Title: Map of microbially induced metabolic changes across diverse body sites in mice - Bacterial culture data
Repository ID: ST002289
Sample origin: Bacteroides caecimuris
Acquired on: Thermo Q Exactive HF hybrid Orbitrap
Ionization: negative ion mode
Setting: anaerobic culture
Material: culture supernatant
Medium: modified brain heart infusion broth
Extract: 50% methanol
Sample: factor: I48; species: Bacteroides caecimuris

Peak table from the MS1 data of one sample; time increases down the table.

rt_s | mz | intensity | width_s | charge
59 | 155.011 | 1.7e4 | 5 | -
59 | 135.894 | 3.9e4 | 34 | -
59 | 155.865 | 3.1e4 | 8 | -
59 | 119.034 | 2.0e4 | 6 | -
59 | 253.049 | 1.6e4 | 11 | 1
59 | 163.897 | 1.3e4 | 29 | -
60 | 207.050 | 1.1e5 | 8 | -
60 | 153.868 | 4.6e4 | 10 | -
60 | 100.926 | 2.3e4 | 7 | -
60 | 330.103 | 1.8e4 | 17 | -
61 | 203.001 | 3.4e4 | 8 | -
61 | 115.897 | 2.3e4 | 5 | -
61 | 93.009 | 1.3e4 | 6 | -
62 | 188.985 | 6.2e4 | 7 | -
62 | 100.926 | 1.8e4 | 3 | -
62 | 143.951 | 1.8e4 | 8 | -
62 | 189.949 | 1.5e4 | 7 | -
62 | 226.801 | 1.2e4 | 19 | -
63 | 157.011 | 4.9e4 | 8 | -
63 | 118.004 | 4.8e4 | 6 | -
63 | 247.808 | 1.4e4 | 14 | -
63 | 167.836 | 6.2e4 | 28 | -
63 | 169.833 | 5.8e4 | 17 | -
63 | 59.013 | 2.6e4 | 6 | -
63 | 169.834 | 2.4e4 | 15 | -
63 | 171.831 | 2.3e4 | 17 | -
63 | 172.946 | 1.7e4 | 8 | -
63 | 157.871 | 1.2e4 | 12 | -
64 | 155.873 | 5.3e4 | 11 | -
64 | 157.871 | 1.9e4 | 8 | -
65 | 111.041 | 1.8e4 | 10 | -
65 | 359.032 | 1.4e4 | 8 | 1
66 | 94.004 | 7.2e4 | 10 | -
66 | 142.087 | 3.8e4 | 12 | 1
66 | 215.972 | 1.7e4 | 8 | -
67 | 115.040 | 2.7e4 | 8 | -
67 | 112.017 | 2.1e4 | 12 | -
67 | 73.029 | 1.9e4 | 8 | -
68 | 428.184 | 3.2e4 | 11 | 1
68 | 146.927 | 2.2e4 | 20 | -
68 | 110.998 | 1.8e4 | 8 | -
69 | 90.009 | 6.0e4 | 5 | -
69 | 186.113 | 2.7e4 | 9 | -
69 | 133.050 | 1.5e4 | 10 | -
69 | 179.055 | 8.4e4 | 9 | -
69 | 151.947 | 2.1e4 | 14 | -
69 | 257.077 | 1.7e4 | 14 | 1
70 | 131.034 | 5.5e4 | 12 | -
70 | 102.985 | 3.7e4 | 5 | -
71 | 161.045 | 6.9e4 | 13 | 1
72 | 207.050 | 5.9e4 | 14 | -
73 | 143.034 | 2.6e4 | 8 | -
73 | 100.926 | 2.5e4 | 17 | -
75 | 84.009 | 2.8e4 | 5 | -
75 | 262.143 | 2.0e4 | 10 | 1
78 | 244.920 | 1.3e4 | 6 | -
78 | 111.008 | 1.5e4 | 5 | -
78 | 212.038 | 1.4e4 | 8 | -
78 | 144.996 | 1.3e4 | 8 | -
80 | 108.045 | 1.3e4 | 7 | -
81 | 186.022 | 6.6e4 | 6 | 1
81 | 142.033 | 5.9e4 | 6 | 1
81 | 83.025 | 5.0e4 | 14 | -
81 | 328.808 | 3.9e4 | 20 | -
81 | 310.840 | 1.9e4 | 17 | 1
81 | 212.936 | 1.7e4 | 15 | -
82 | 100.926 | 1.7e4 | 9 | 1
85 | 84.009 | 3.9e4 | 9 | -
85 | 139.944 | 1.6e4 | 17 | -
85 | 202.907 | 1.5e4 | 16 | -
85 | 183.933 | 7.7e4 | 20 | -
85 | 95.025 | 1.7e4 | 24 | -
87 | 100.952 | 7.2e4 | 5 | -
87 | 326.098 | 5.3e4 | 3 | -
87 | 174.962 | 1.8e4 | 3 | -
87 | 245.982 | 1.7e4 | 9 | -
87 | 400.134 | 1.6e4 | 3 | -
87 | 100.914 | 1.1e5 | 3 | -
87 | 241.028 | 8.7e4 | 4 | 1
87 | 277.058 | 8.3e4 | 4 | 1
87 | 125.060 | 7.4e4 | 4 | -
87 | 115.897 | 3.8e4 | 9 | -
87 | 215.053 | 2.5e4 | 6 | -
87 | 409.309 | 1.8e4 | 13 | -
87 | 152.035 | 1.5e4 | 6 | -
87 | 301.031 | 1.4e4 | 4 | -
87 | 275.076 | 1.4e4 | 12 | -
87 | 239.091 | 1.4e4 | 7 | -
88 | 281.123 | 1.2e5 | 6 | 1
88 | 129.055 | 7.0e4 | 7 | -
88 | 142.087 | 6.6e4 | 6 | -
88 | 200.092 | 6.1e4 | 12 | 1
88 | 186.022 | 6.0e4 | 5 | -
88 | 128.071 | 5.0e4 | 5 | -
88 | 271.165 | 4.7e4 | 9 | -
88 | 117.924 | 4.4e4 | 13 | -
88 | 180.923 | 3.8e4 | 11 | -
88 | 212.092 | 3.6e4 | 11 | -
88 | 396.248 | 3.1e4 | 9 | 1
88 | 224.092 | 2.7e4 | 5 | -
